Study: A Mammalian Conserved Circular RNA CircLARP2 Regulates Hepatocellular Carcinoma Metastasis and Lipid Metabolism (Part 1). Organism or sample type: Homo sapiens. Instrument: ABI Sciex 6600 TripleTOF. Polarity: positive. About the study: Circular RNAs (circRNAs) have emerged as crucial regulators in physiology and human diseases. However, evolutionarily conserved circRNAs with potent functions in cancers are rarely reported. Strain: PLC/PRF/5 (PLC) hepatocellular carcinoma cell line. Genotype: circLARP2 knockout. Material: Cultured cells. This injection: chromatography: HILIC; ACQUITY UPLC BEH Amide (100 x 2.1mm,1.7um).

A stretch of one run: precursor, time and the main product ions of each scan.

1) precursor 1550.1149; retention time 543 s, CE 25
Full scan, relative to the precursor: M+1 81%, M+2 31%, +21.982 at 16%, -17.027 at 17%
[86.0968, 4]
[184.0729, 100]
[744.5524, 12]
[806.5679, 12]
[1550.1129, 3]

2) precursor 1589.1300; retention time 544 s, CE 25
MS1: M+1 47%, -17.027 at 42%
[86.0968, 4]
[184.0728, 100]
[185.0765, 6]
[198.0886, 2]
[782.5682, 6]
[783.5707, 5]
[806.5674, 5]
[807.5706, 6]
[1589.1301, 2]

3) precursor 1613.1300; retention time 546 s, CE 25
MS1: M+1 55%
[86.0968, 4]
[184.0728, 100]
[185.0764, 6]
[806.5675, 12]
[807.5706, 12]

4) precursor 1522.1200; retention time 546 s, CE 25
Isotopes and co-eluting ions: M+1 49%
[86.0968, 7]
[104.1072, 4]
[184.0729, 100]
[185.0765, 5]
[198.0885, 5]
[716.5575, 8]
[806.5676, 5]
[1522.1071, 4]

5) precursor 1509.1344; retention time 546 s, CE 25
[86.0968, 3]
[184.0728, 100]
[703.5736, 4]
[806.5678, 8]

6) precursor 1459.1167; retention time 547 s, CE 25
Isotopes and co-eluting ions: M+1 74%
[86.0968, 4]
[104.1072, 2]
[184.0729, 100]
[438.0606, 3]
[703.5737, 5]
[756.5526, 9]
[1459.1111, 2]

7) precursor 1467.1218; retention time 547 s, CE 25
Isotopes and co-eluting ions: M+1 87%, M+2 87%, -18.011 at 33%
[86.0968, 3]
[184.0728, 100]
[703.5736, 5]
[764.5576, 8]

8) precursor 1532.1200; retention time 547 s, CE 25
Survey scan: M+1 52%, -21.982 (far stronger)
[86.0968, 41]
[146.9815, 28]
[184.0730, 33]
[198.0887, 11]
[542.4897, 83]
[543.4932, 53]
[623.5027, 5]
[645.4838, 51]
[646.4872, 45]
[666.4819, 100]
[667.4855, 71]
[725.5552, 90]
[726.5584, 76]
[769.4759, 32]
[770.4796, 31]
[828.5496, 52]
[829.5524, 57]
[1532.1163, 9]

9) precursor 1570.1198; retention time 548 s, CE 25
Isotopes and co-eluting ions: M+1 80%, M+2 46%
[86.0968, 4]
[184.0729, 100]
[764.5577, 11]
[806.5679, 13]

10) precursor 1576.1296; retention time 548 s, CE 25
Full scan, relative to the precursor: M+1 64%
[86.0968, 4]
[184.0729, 100]
[744.5529, 2]
[770.5678, 9]
[806.5677, 9]
[1576.1290, 2]

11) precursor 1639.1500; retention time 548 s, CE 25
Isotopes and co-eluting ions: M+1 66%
[86.0968, 4]
[184.0728, 100]
[185.0764, 6]
[806.5679, 6]
[807.5711, 5]
[832.5834, 5]
[833.5869, 5]

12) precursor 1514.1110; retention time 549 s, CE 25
[86.0968, 4]
[184.0728, 100]
[185.0764, 13]
[186.0774, 4]
[706.5364, 3]
[707.5401, 5]
[708.5433, 2]
[806.5674, 3]
[807.5707, 5]
[808.5740, 4]
[1514.1084, 3]

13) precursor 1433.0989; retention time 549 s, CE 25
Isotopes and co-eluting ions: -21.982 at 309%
[86.0968, 5]
[104.1072, 5]
[184.0729, 100]
[185.0764, 2]
[378.9869, 6]
[438.0606, 12]
[703.5736, 6]
[730.5364, 5]
[939.5505, 5]
[940.5509, 2]

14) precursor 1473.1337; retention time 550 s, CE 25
[86.0968, 3]
[184.0729, 100]
[185.0765, 3]
[703.5734, 4]
[770.5681, 8]
[1473.1237, 2]

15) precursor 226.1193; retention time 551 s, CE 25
[86.0968, 8]
[124.9998, 6]
[184.0729, 100]
[226.1199, 54]

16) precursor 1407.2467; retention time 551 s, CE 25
[86.0968, 3]
[184.0728, 100]
[185.0764, 7]
[703.5732, 5]
[704.5768, 5]

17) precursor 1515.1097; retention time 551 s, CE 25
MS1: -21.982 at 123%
[86.0968, 4]
[184.0729, 100]
[185.0765, 15]
[186.0775, 5]
[706.5376, 4]
[707.5403, 6]
[708.5432, 4]
[807.5710, 4]
[808.5767, 6]
[809.5815, 4]
[1515.1100, 4]

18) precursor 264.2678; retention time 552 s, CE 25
[82.0655, 1]
[264.2678, 100]

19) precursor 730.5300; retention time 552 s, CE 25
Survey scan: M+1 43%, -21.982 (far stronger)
[86.0968, 4]
[146.9814, 3]
[184.0728, 100]
[730.5328, 7]

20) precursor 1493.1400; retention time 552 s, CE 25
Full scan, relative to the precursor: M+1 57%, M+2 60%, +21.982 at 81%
[86.0968, 4]
[184.0729, 100]
[703.5734, 5]
[790.5723, 8]

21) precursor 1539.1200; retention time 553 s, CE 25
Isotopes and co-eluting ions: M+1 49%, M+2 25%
[86.0968, 4]
[184.0727, 100]
[185.0764, 7]
[198.0886, 2]
[706.5370, 6]
[707.5405, 5]
[832.5837, 5]
[833.5870, 6]
[1539.1176, 2]

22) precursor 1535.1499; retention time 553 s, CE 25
[86.0968, 3]
[184.0728, 100]
[703.5735, 5]
[832.5830, 10]

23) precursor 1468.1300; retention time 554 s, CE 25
[86.0967, 4]
[104.1073, 2]
[184.0728, 100]
[185.0764, 7]
[703.5735, 2]
[704.5766, 2]
[764.5582, 4]
[765.5612, 4]
[1468.1237, 2]

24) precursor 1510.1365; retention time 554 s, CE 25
[86.0968, 4]
[184.0728, 100]
[185.0764, 6]
[703.5729, 2]
[704.5768, 2]
[806.5679, 4]
[807.5710, 5]

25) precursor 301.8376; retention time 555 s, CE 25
[105.8506, 36]
[121.1009, 38]
[240.2310, 47]
[249.1839, 54]
[267.1944, 100]
[301.8374, 43]

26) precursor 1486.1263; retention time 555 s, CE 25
[86.0968, 5]
[104.1072, 2]
[184.0729, 100]
[185.0765, 7]
[198.0886, 3]
[703.5732, 2]
[754.5338, 3]
[782.5682, 3]
[783.5710, 4]

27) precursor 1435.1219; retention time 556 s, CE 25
[86.0968, 4]
[184.0728, 100]
[703.5734, 5]
[728.5183, 2]
[729.5214, 2]
[732.5526, 9]
[1435.1112, 3]

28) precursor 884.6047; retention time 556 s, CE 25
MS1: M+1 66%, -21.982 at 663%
[184.0730, 6]
[722.5516, 1]
[884.6040, 100]

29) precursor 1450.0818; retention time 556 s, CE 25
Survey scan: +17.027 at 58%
[86.0967, 4]
[184.0728, 100]
[198.0884, 3]
[706.5367, 9]
[718.5372, 3]
[732.5520, 2]
[744.5535, 8]
[1450.0828, 5]

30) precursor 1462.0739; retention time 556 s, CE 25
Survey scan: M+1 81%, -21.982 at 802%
[86.0968, 6]
[146.9815, 5]
[184.0729, 100]
[198.0885, 3]
[706.5369, 9]
[728.5181, 2]
[729.5208, 3]
[730.5270, 3]
[755.5370, 3]
[756.5503, 12]
[1462.0826, 5]
